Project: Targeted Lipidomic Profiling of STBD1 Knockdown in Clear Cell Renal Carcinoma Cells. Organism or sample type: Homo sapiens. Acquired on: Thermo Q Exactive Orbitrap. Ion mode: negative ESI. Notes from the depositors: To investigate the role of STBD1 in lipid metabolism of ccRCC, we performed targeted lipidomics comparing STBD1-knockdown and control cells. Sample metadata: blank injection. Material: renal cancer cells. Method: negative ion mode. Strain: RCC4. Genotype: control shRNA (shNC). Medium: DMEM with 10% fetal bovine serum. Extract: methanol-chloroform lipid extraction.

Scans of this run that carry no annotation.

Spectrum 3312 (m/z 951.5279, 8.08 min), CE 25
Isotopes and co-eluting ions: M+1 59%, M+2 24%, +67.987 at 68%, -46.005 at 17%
    112.984 100
    248.960 7
    180.972 7

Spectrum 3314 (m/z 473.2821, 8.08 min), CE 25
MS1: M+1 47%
    473.282 100
    362.218 3
    260.781 3
    153.990 2

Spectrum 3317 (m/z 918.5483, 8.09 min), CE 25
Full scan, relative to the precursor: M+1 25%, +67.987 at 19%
    112.984 100
    244.104 10
    100.877 9
    151.146 8
    199.085 8

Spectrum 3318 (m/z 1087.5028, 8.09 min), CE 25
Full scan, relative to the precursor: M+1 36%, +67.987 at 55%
    112.984 100
    248.960 38
    180.973 20
    577.454 17
    180.835 6
    316.946 6
    1011.955 6
    170.973 5
    432.483 5
    156.939 4
    262.292 4

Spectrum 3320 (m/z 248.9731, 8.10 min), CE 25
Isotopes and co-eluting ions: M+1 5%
    248.973 100
    112.984 2

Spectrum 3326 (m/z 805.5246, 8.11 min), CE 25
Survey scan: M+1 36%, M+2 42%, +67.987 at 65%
    102.956 100
    687.547 21
    339.420 5
    731.655 5
    768.204 5
    759.768 4

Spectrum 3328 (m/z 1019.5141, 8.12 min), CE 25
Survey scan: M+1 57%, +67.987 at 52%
    112.984 100
    248.961 24
    180.973 18
    411.888 4
    390.727 4
    461.680 4
    633.168 3
    316.949 3

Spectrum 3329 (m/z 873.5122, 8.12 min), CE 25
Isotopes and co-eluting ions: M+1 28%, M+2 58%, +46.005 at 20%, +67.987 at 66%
    102.955 100
    687.543 21
    577.700 13
    269.248 12
    305.247 11
    241.013 10
    78.006 9
    547.601 9
    429.213 8
    669.364 8
    766.007 7

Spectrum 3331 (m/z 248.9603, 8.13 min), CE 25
    112.984 100

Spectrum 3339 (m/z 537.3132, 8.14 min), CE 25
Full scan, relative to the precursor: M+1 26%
    520.822 100
    88.058 98
    91.079 93

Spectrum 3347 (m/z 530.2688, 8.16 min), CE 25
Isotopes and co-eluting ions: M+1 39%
    115.920 100
    99.924 94
    161.893 54
    116.927 51
    400.706 50
    485.269 47
    171.016 46
    144.114 40
    95.918 40

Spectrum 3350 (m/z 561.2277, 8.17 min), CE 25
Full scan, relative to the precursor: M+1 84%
    529.238 100
    160.892 21
    159.883 12
    490.138 7
    176.886 7
    352.312 5
    128.070 5
    263.991 5

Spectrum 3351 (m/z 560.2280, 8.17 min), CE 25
    528.238 100
    90.874 14
    159.893 14
    298.773 13
    119.905 13
    261.761 12

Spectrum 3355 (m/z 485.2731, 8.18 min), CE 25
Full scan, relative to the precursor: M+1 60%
    116.927 100
    115.920 78
    485.272 32
    100.932 26
    115.146 3
    313.172 3
    132.922 3

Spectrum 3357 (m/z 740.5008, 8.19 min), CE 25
    288.293 100
    241.217 39
    255.233 21
    227.201 21
    690.506 10
    152.995 7
    688.547 6
    377.210 3
    288.260 3

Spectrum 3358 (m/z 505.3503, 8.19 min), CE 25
    505.350 100
    93.277 12
    157.700 11
    103.414 11
    98.820 10
    79.346 9

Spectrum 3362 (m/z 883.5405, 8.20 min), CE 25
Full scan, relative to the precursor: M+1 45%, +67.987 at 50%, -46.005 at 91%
    112.984 100
    577.642 12
    687.546 10
    103.077 6
    246.227 5
    96.075 5

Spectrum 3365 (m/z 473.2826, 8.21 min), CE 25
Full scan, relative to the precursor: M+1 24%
    473.282 100
    346.827 2
    189.238 2
    260.326 2
    256.718 2

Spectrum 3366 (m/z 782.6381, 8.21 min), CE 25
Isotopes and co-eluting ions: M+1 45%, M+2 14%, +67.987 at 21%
    722.617 100
    168.042 18
    78.958 5

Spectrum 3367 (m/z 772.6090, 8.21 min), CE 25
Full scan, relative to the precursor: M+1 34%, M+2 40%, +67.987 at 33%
    722.616 100
    168.042 14
    78.957 4

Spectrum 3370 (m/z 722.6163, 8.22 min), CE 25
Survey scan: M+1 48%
    722.616 100
    168.042 37
    78.958 12

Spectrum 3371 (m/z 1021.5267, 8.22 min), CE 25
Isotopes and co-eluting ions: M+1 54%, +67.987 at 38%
    885.551 100
    241.012 31
    303.232 26
    283.264 22
    419.258 13
    581.312 12
    315.050 7
    758.187 7
    112.984 7
    658.345 6
    917.474 6
    223.002 5
    314.941 5
    246.780 5
    88.106 5
    116.937 4

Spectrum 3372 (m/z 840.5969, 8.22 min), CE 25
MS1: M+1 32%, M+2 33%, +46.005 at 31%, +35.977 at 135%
    102.955 100
    722.615 16
    599.563 5
    605.909 5
    838.472 5
    172.002 5
    163.002 4

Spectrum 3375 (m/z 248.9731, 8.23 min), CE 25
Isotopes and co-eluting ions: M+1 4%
    248.973 100
    112.984 1

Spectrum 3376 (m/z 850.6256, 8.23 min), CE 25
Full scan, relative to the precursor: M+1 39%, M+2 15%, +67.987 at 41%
    112.984 100
    722.616 10

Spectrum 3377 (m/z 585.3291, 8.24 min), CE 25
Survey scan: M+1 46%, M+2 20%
    159.084 100

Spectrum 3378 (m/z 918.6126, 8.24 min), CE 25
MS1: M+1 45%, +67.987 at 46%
    112.984 100
    722.615 11
    180.972 7

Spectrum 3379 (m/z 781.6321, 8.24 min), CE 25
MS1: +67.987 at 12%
    721.610 100
    168.042 18
    78.957 5

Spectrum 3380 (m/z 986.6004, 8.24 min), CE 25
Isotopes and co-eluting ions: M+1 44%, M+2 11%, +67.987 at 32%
    112.984 100
    248.961 6
    180.973 5

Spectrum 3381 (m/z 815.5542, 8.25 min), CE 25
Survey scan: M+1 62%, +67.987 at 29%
    112.984 100
    687.542 9
    178.044 6
    390.154 6
    249.311 6
    255.234 5
    255.130 5

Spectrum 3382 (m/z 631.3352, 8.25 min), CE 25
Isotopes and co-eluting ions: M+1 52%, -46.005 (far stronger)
    159.084 100
    603.706 26
    118.095 22
    267.294 22

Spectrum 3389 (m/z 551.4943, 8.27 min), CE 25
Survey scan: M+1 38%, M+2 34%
    379.955 100
    256.742 95
    132.039 91
    397.182 91
    388.776 85
    110.090 79
    235.744 78

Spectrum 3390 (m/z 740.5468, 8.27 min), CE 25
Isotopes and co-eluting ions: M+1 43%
    288.292 100
    740.544 49
    241.217 38
    227.201 20
    255.232 20
    690.510 8
    669.710 5
    544.845 5
    231.842 5
    120.881 5
    265.156 4

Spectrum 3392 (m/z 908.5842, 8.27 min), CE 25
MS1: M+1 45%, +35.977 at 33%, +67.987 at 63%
    102.956 100
    722.617 20
    112.984 9
    170.943 8
    418.924 8
    360.304 7
    345.260 7
    323.858 7
    246.237 7

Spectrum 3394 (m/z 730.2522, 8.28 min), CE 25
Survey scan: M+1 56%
    685.259 100
    641.262 68
    730.254 57
    672.248 47
    100.942 14
    423.927 12
    205.051 12
    295.720 12

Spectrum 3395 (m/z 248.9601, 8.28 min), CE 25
    112.984 100

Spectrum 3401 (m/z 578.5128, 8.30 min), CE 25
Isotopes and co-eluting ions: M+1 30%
    286.023 100
    76.022 88
    575.015 87
    456.069 84

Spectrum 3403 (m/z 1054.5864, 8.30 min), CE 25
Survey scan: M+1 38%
    112.984 100
    248.960 29
    180.973 16
    316.948 7
    555.406 5
    619.831 5
    526.379 5
    373.302 4
    207.178 4
    123.971 4

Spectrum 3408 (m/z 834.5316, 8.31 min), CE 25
    283.265 100
    102.955 74
    419.259 54
    152.995 39
    96.968 32
    747.494 31
    78.957 27
    96.958 26
    437.269 21
    327.231 18
    814.299 8
    230.211 8
    197.891 8
    654.170 8
    331.067 8
    568.621 8
    264.310 7
    154.049 7
    101.876 7
    171.167 7
    120.034 6

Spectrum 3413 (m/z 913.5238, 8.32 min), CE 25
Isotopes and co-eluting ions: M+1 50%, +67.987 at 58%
    112.984 100
    174.955 10
    113.988 6
    180.972 6
    146.960 4
    842.426 4
    152.097 3

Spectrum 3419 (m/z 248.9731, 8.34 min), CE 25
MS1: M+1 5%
    248.973 100
    112.985 1

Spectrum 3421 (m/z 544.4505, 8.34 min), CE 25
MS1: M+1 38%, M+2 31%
    219.156 100
    113.146 100
    174.075 94
    94.936 94

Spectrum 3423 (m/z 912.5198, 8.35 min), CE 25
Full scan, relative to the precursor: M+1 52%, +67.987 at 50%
    112.984 100
    174.956 11
    180.972 5

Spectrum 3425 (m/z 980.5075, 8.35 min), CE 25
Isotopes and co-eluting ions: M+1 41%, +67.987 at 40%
    112.984 100
    174.955 14
    180.972 11
    248.960 5
    821.704 3
    302.866 3

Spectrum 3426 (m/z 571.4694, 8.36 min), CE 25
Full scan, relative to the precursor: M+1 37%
    268.921 100
    393.235 96
    170.797 93
    259.899 92
    104.921 81

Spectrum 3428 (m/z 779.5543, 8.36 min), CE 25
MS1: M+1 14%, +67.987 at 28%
    577.634 100
    719.530 92
    253.217 80
    254.220 67
    255.229 54
    281.248 48
    256.236 42
    227.201 35
    228.205 33
    255.737 27
    409.856 27

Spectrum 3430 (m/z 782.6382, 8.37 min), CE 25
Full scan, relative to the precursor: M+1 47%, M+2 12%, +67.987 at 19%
    722.617 100
    168.042 17
    78.958 5

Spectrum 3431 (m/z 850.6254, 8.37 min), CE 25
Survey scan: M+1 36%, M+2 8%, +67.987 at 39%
    112.984 100
    782.497 15
    722.619 9
    255.233 6
    327.234 4

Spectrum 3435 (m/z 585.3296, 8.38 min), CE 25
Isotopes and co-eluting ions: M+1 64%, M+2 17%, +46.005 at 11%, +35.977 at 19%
    159.084 100
    415.214 12
    143.094 12
    439.126 11
    388.805 11

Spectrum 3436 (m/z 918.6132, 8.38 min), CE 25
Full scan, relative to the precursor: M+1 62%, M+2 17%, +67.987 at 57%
    112.984 100
    850.479 14
    722.620 10
    782.495 10
    180.972 9
    110.974 6
    129.979 5
    629.738 5
    114.085 4
    96.882 4

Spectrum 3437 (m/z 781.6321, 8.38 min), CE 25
    721.610 100
    168.042 16
    579.047 10
    121.060 8

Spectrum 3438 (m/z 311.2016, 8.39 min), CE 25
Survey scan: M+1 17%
    311.200 100
    174.955 52
    149.097 17
    146.961 8

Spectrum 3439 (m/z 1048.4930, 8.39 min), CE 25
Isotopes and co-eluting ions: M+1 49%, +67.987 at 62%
    112.984 100
    248.960 12
    174.955 11
    180.973 10
    577.629 8
    387.014 6
    796.401 5
    421.661 5
    315.781 5

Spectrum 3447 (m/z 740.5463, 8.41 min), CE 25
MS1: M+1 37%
    288.293 100
    740.545 48
    241.217 39
    410.424 12
    295.697 12
    690.204 11
    280.223 11
    692.047 11

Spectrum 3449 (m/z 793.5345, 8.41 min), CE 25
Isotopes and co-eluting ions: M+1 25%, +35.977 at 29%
    743.531 100
    281.248 100
    253.216 73
    633.974 72
    317.728 71
    254.223 61
    104.064 60
    94.912 52
    144.100 51

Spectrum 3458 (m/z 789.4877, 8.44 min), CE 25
    301.217 100
    302.221 80
    281.249 78
    721.500 70
    327.233 68
    328.236 63
    282.252 43
    284.247 23
    257.228 19
    283.244 19
    437.286 18
    140.011 18
    436.286 17
    196.039 14
    258.232 8
    323.780 7
    528.505 7
    205.196 6

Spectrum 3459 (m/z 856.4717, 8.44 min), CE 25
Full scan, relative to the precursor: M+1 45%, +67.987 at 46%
    301.217 100
    720.496 71
    327.232 30
    281.249 25
    788.521 18
    436.284 15
    283.243 11
    257.228 10
    80.056 6
    112.985 6
    418.274 5
    712.968 4
    558.785 4
    788.865 4
    545.663 4
    77.991 4
    256.090 4
    320.012 4
    217.823 4

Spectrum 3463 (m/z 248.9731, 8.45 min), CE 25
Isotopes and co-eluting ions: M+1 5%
    248.973 100
    112.984 1

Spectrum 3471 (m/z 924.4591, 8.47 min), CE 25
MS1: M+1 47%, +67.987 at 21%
    301.217 100
    720.497 94
    788.514 42
    327.233 34
    112.984 32
    281.248 15
    440.082 15
    90.931 12
    446.153 12

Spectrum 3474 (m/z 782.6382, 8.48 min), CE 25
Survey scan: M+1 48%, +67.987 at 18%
    722.617 100
    168.042 17
    83.024 5
    78.957 4
